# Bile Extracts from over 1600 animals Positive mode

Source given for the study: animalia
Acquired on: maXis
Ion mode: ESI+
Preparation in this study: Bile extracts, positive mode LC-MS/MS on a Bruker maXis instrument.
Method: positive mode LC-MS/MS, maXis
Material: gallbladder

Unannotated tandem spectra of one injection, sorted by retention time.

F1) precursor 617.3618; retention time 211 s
<moz>557.9988 540.0021 477.9800 455.9785 393.9672 289.9392 284.1894 263.1396 227.1786 199.1727</moz>
<abundance>0.24 0.67 0.44 0.35 0.38 0.26 0.31 1.00 0.26 0.35</abundance>

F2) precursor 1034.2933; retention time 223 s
<moz>518.2236 498.2591 454.2775 415.2710 414.2688 413.2661 413.2007 395.2672 301.1238 235.0622</moz>
<abundance>0.07 0.06 0.07 0.11 0.36 1.00 0.21 0.07 0.16 0.07</abundance>

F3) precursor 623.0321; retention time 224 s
<moz>623.0314 558.0204 541.0103 540.0046 477.9884 475.9928 455.9877 415.9742 413.9774 393.9685</moz>
<abundance>0.85 0.36 0.14 1.00 0.38 0.24 0.22 0.15 0.16 0.23</abundance>

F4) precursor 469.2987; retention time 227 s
<moz>469.3006 402.1649 323.1847 249.1300 244.1646 227.1426 226.1555 198.1534 147.1077 129.0988</moz>
<abundance>0.41 0.08 0.09 0.08 1.00 0.11 0.10 0.28 0.25 0.13</abundance>

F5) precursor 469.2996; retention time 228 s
<moz>245.1656 244.1639 226.1532 209.1248 198.1436 148.1119 147.1114 130.0858 129.1006 101.1083</moz>
<abundance>0.12 1.00 0.31 0.06 0.10 0.06 0.42 0.12 0.25 0.06</abundance>

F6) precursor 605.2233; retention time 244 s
<moz>605.2187 587.1950 545.1977 414.1842 301.1322 185.1040 184.0735 169.1412 146.0577 120.0905</moz>
<abundance>1.00 0.04 0.12 0.04 0.04 0.04 0.07 0.05 0.04 0.04</abundance>

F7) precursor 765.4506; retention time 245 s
<moz>623.3580 438.2292 410.2421 326.1633 325.1486 298.1486 297.1558 245.1621 244.1633 212.1020</moz>
<abundance>0.15 0.31 0.12 0.12 1.00 0.13 0.87 0.12 0.45 0.11</abundance>

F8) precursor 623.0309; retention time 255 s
<moz>623.0325 558.0143 540.0057 477.9888 475.9948 455.9889 415.9709 413.9775 393.9698 331.9561</moz>
<abundance>0.97 0.37 1.00 0.46 0.25 0.19 0.15 0.17 0.26 0.11</abundance>

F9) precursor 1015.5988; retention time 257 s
<moz>516.2958 499.2901 498.2866 482.2831 481.2783 480.2765 464.2755 463.2690 462.2649 337.2522</moz>
<abundance>0.07 0.07 0.22 0.05 0.12 0.43 0.17 0.31 1.00 0.17</abundance>

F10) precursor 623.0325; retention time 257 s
<moz>623.0317 558.0159 541.0040 540.0059 477.9881 475.9910 455.9871 415.9703 413.9743 393.9687</moz>
<abundance>1.00 0.32 0.12 0.96 0.38 0.22 0.19 0.13 0.15 0.21</abundance>

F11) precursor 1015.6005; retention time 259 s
<moz>516.2936 499.2923 498.2908 482.2837 481.2803 480.2777 464.2677 463.2706 462.2646 337.2498</moz>
<abundance>0.07 0.06 0.19 0.06 0.10 0.40 0.15 0.29 1.00 0.18</abundance>

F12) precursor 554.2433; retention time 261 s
<moz>554.2463 538.2722 537.2347 536.2265 502.2559 453.2856 395.2537 355.0545 184.0728 148.0046</moz>
<abundance>1.00 0.05 0.05 0.09 0.06 0.04 0.05 0.04 0.11 0.11</abundance>

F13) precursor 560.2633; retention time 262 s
<moz>560.2632 558.2482 554.2250 464.2785 439.1364 227.0999 223.1453 184.0647 173.1323 147.0766</moz>
<abundance>1.00 0.07 0.08 0.04 0.04 0.05 0.05 0.13 0.06 0.05</abundance>

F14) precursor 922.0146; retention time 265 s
<moz>922.0187 590.2221 589.2155 560.2784 554.2400 473.3080 472.3060 472.2224 414.2997 353.2209</moz>
<abundance>1.00 0.07 0.33 0.08 0.06 0.26 0.56 0.07 0.09 0.11</abundance>

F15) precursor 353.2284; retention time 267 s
<moz>353.2267 342.0733 335.1736 251.1261 209.0723 201.1288 193.1517 185.1327 151.0879 101.0602</moz>
<abundance>1.00 0.04 0.04 0.05 0.04 0.04 0.04 0.06 0.04 0.04</abundance>

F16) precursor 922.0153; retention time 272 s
<moz>922.0129 510.2695 510.2253 488.3093 455.2490 413.2763 412.2458 389.2159 294.1648 105.1097</moz>
<abundance>1.00 0.12 0.06 0.23 0.05 0.06 0.05 0.05 0.05 0.05</abundance>

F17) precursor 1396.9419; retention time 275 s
<moz>931.6270 489.3034 488.2971 480.3302 467.3217 466.3153 448.3059 431.2978 430.2949 412.2868</moz>
<abundance>0.13 0.15 0.42 0.16 0.35 1.00 0.31 0.13 0.40 0.16</abundance>

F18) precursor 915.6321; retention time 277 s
<moz>472.2979 466.3140 448.3027 431.2934 430.2924 428.3132 414.2963 413.2873 412.2824 337.2506</moz>
<abundance>0.12 0.11 0.13 0.12 0.53 0.14 0.29 0.31 1.00 0.26</abundance>

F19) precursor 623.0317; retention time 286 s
<moz>623.0325 558.0190 541.0121 540.0069 477.9902 475.9935 455.9861 415.9712 413.9770 393.9732</moz>
<abundance>0.99 0.38 0.15 1.00 0.42 0.22 0.22 0.16 0.13 0.19</abundance>

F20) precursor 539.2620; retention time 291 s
<moz>479.2270 460.3147 459.3139 459.2280 442.2859 441.2926 185.0713 184.0712 145.9966 124.9944</moz>
<abundance>0.05 0.11 0.38 0.09 0.08 0.12 0.06 1.00 0.04 0.06</abundance>

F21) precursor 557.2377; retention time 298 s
<moz>504.3251 500.2325 499.2483 498.2282 497.2159 379.2890 375.2585 217.1223 184.0737 104.1090</moz>
<abundance>0.10 0.10 0.33 0.12 0.35 0.10 0.18 0.10 1.00 0.22</abundance>

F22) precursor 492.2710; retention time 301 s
<moz>489.2829 352.2580 351.2485 277.2192 277.1956 269.1598 209.1353 184.0750 179.1421 107.0811</moz>
<abundance>0.59 0.51 0.58 0.90 0.51 0.50 0.53 1.00 0.88 0.62</abundance>

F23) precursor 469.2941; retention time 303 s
<moz>454.2909 415.2999 414.3000 339.2676 321.2521 245.0787 201.1659 184.0742 175.1465 158.0797</moz>
<abundance>0.21 0.32 1.00 0.34 0.14 0.09 0.14 0.15 0.11 0.10</abundance>

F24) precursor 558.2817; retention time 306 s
<moz>501.2559 497.2225 373.2279 209.1260 184.0718 171.1209 155.0868 155.0118 145.1034 104.1043</moz>
<abundance>0.14 0.16 0.09 0.08 1.00 0.07 0.11 0.09 0.07 0.24</abundance>

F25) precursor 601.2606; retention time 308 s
<moz>542.2419 541.2430 481.2178 297.1854 279.1759 261.1636 246.1391 209.1309 195.1152 184.0732</moz>
<abundance>0.32 1.00 0.14 0.16 0.39 0.45 0.20 0.14 0.14 0.27</abundance>

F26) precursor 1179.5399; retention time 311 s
<moz>602.2672 601.2625 543.2612 542.2393 542.1642 541.2379 541.1504 481.2218 279.1753 261.1615</moz>
<abundance>0.27 0.62 0.08 0.35 0.12 1.00 0.13 0.09 0.11 0.24</abundance>

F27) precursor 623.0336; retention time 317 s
<moz>623.0330 558.0158 541.0069 540.0057 477.9901 475.9927 455.9878 415.9733 413.9775 393.9674</moz>
<abundance>0.81 0.34 0.13 1.00 0.40 0.20 0.21 0.13 0.15 0.22</abundance>

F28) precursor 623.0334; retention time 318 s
<moz>623.0322 558.0170 540.0046 477.9879 475.9951 455.9886 415.9728 413.9734 393.9674 331.9545</moz>
<abundance>0.97 0.34 1.00 0.35 0.23 0.24 0.17 0.14 0.26 0.13</abundance>

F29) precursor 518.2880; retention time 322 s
<moz>401.3396 215.1759 201.1660 184.0715 175.1505 140.0656 133.0960 125.0034 104.1067 98.9871</moz>
<abundance>0.27 0.20 0.19 1.00 0.11 0.11 0.16 0.16 0.21 0.15</abundance>

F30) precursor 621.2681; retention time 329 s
<moz>558.0163 540.0070 477.9919 475.9923 455.9887 413.9756 381.1666 321.1436 239.1425 221.1299</moz>
<abundance>0.31 1.00 0.39 0.18 0.20 0.17 0.37 0.61 0.18 0.21</abundance>

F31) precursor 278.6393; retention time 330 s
<moz>258.0355 240.1003 228.9787 218.1154 216.9809 190.9665 184.0747 107.0810 105.0696 104.1066</moz>
<abundance>0.13 0.14 0.21 0.15 0.26 0.12 1.00 0.10 0.12 0.24</abundance>

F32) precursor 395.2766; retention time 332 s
<moz>395.2734 353.2296 261.1004 184.0727 156.0814 151.0308 150.0193 149.0199 132.0769 129.0682</moz>
<abundance>1.00 0.10 0.04 0.19 0.05 0.04 0.07 0.09 0.05 0.04</abundance>

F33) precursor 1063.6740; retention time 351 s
<moz>1063.6742 569.3445 568.3405 545.3422 544.3387 521.3406 520.3381 496.3355 184.0731 104.1067</moz>
<abundance>0.09 0.09 0.28 0.16 0.65 0.19 0.72 0.25 1.00 0.26</abundance>

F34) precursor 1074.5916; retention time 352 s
<moz>496.3357 455.2926 454.2896 436.2794 393.2379 314.2740 313.2715 282.2797 216.0630 184.0734</moz>
<abundance>0.08 0.19 0.85 0.30 0.12 0.19 1.00 0.07 0.09 0.12</abundance>

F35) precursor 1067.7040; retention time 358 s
<moz>1067.7106 568.3370 547.3569 546.3527 544.3367 523.3572 522.3522 520.3377 184.0728 104.1064</moz>
<abundance>0.09 0.14 0.21 0.73 0.07 0.13 0.43 0.08 1.00 0.14</abundance>

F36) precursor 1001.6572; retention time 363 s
<moz>524.3603 523.3564 522.3532 504.3435 184.0725 104.1063</moz>
<abundance>0.05 0.29 1.00 0.05 0.26 0.10</abundance>

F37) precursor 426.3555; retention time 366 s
<moz>426.3537 368.2832 367.2775 283.1826 269.1755 265.2540 184.0717 144.1032 121.1027 109.1037</moz>
<abundance>1.00 0.05 0.15 0.05 0.05 0.07 0.12 0.39 0.08 0.05</abundance>

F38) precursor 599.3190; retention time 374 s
<moz>341.2966 340.2937 339.2878 265.2514 261.0390 184.0736 155.0078 149.1304 144.0648 98.9829</moz>
<abundance>0.04 0.26 1.00 0.08 0.08 0.43 0.15 0.06 0.10 0.09</abundance>

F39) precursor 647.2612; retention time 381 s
<moz>389.3090 342.3071 341.3094 341.2914 336.1280 335.1237 206.1038 188.0872 185.0712 184.0730</moz>
<abundance>0.05 0.04 0.11 0.10 0.17 1.00 0.04 0.04 0.04 0.33</abundance>

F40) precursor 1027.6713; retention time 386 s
<moz>548.3573 547.3557 546.3510 544.3384 525.3685 524.3668 488.2796 487.2791 184.0733 104.1068</moz>
<abundance>0.05 0.27 1.00 0.03 0.05 0.21 0.07 0.28 0.11 0.22</abundance>

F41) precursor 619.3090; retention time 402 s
<moz>619.3125 558.0146 540.0054 477.9913 443.2500 393.9697 341.3016 283.0159 265.0043 184.0723</moz>
<abundance>0.62 0.36 1.00 0.36 0.37 0.25 0.56 0.52 0.21 0.66</abundance>

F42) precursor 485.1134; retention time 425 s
<moz>485.1088 431.2289 376.1799 375.1720 342.3109 341.3015 320.1041 319.1069 263.0465 184.0742</moz>
<abundance>1.00 0.05 0.05 0.39 0.07 0.10 0.06 0.34 0.25 0.14</abundance>

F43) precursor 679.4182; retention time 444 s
<moz>679.4153 375.2314 374.2130 373.2166 351.2235 349.2101 325.2164 185.0763 185.0527 184.0708</moz>
<abundance>1.00 0.08 0.05 0.08 0.03 0.05 0.04 0.04 0.03 0.47</abundance>

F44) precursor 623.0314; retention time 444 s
<moz>623.0316 558.0146 541.0057 540.0057 477.9894 475.9908 455.9862 415.9706 413.9768 393.9721</moz>
<abundance>0.97 0.33 0.16 1.00 0.45 0.28 0.17 0.18 0.18 0.23</abundance>

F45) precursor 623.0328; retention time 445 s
<moz>623.0341 558.0141 540.0084 477.9902 475.9904 455.9898 415.9713 413.9732 393.9705 184.0725</moz>
<abundance>0.77 0.34 1.00 0.35 0.16 0.14 0.11 0.18 0.27 0.15</abundance>

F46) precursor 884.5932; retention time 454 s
<moz>884.5910 882.5923 825.5188 824.5125 823.5085 702.5397 701.5284 700.5132 699.5114 184.0722</moz>
<abundance>0.20 0.20 0.32 0.15 0.29 0.16 0.38 0.17 0.32 1.00</abundance>

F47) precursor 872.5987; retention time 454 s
<moz>872.5988 815.5245 814.5292 813.5250 813.4027 811.4811 691.5471 690.5284 689.5337 184.0736</moz>
<abundance>0.48 0.09 0.30 0.72 0.09 0.08 0.10 0.36 1.00 0.80</abundance>

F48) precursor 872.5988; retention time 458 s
<moz>872.5999 817.4664 815.5355 814.5294 813.5260 691.5377 690.5362 689.5315 184.0730 146.9814</moz>
<abundance>0.46 0.05 0.09 0.30 0.70 0.09 0.44 1.00 0.29 0.05</abundance>

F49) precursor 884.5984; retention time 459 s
<moz>884.6007 882.5860 826.5212 825.5247 823.5082 702.5357 701.5329 700.5229 699.5178 184.0735</moz>
<abundance>0.40 0.13 0.22 0.52 0.19 0.34 0.70 0.12 0.27 1.00</abundance>

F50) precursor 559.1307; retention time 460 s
<moz>559.1340 461.2596 375.0493 359.2495 359.2052 358.0590 301.0664 227.0448 225.0595 184.0682</moz>
<abundance>1.00 0.02 0.02 0.05 0.02 0.02 0.02 0.02 0.02 0.04</abundance>

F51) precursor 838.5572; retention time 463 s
<moz>838.5570 780.4860 779.4851 777.4667 657.5012 656.4953 655.4903 653.4749 185.0767 184.0727</moz>
<abundance>0.13 0.09 0.21 0.05 0.05 0.15 0.38 0.09 0.06 1.00</abundance>

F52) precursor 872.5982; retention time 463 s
<moz>872.5875 815.5312 814.5283 813.5207 691.5325 690.5346 689.5328 689.4243 687.5126 184.0733</moz>
<abundance>0.23 0.07 0.19 0.47 0.07 0.28 0.63 0.06 0.06 1.00</abundance>

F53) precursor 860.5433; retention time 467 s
<moz>860.5459 803.4822 802.4649 801.4645 679.4897 678.4720 677.4766 503.3668 185.0791 184.0727</moz>
<abundance>0.10 0.09 0.11 0.16 0.11 0.11 0.25 0.09 0.07 1.00</abundance>

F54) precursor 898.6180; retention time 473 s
<moz>898.6145 840.5284 839.5453 837.5059 716.5365 715.5556 715.4890 713.5331 185.0790 184.0740</moz>
<abundance>0.17 0.09 0.22 0.10 0.11 0.32 0.08 0.07 0.12 1.00</abundance>

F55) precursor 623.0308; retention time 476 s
<moz>623.0315 558.0170 541.0133 540.0081 477.9882 475.9953 455.9914 415.9817 413.9772 393.9681</moz>
<abundance>0.88 0.41 0.13 1.00 0.39 0.25 0.22 0.14 0.16 0.30</abundance>

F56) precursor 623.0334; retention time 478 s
<moz>623.0332 558.0206 541.0086 540.0070 477.9862 475.9989 455.9895 415.9762 413.9749 393.9673</moz>
<abundance>0.93 0.31 0.13 1.00 0.32 0.19 0.19 0.23 0.17 0.23</abundance>

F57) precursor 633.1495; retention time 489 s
<moz>633.1484 631.4561 362.0245 357.0636 355.0711 329.2454 287.0119 285.0096 225.0473 184.0735</moz>
<abundance>1.00 0.01 0.01 0.02 0.01 0.01 0.01 0.01 0.01 0.01</abundance>

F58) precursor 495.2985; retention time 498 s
<moz>495.2991 493.3935 493.3647 382.3568 337.3787 334.3484 197.0809 184.0727 153.1278 125.0046</moz>
<abundance>1.00 0.03 0.04 0.03 0.03 0.03 0.03 0.14 0.02 0.03</abundance>

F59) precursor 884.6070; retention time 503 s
<moz>884.6097 829.4644 741.5606 723.5708 705.4966 485.3563 465.3511 283.0135 184.0728 146.9835</moz>
<abundance>1.00 0.01 0.01 0.01 0.01 0.03 0.01 0.01 0.06 0.01</abundance>

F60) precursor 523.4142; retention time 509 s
<moz>523.4149 506.4097 505.3964 341.3102 252.8779 186.0756 184.0733 163.0272 135.0094 104.1051</moz>
<abundance>1.00 0.08 0.22 0.05 0.07 0.06 0.72 0.05 0.05 0.22</abundance>
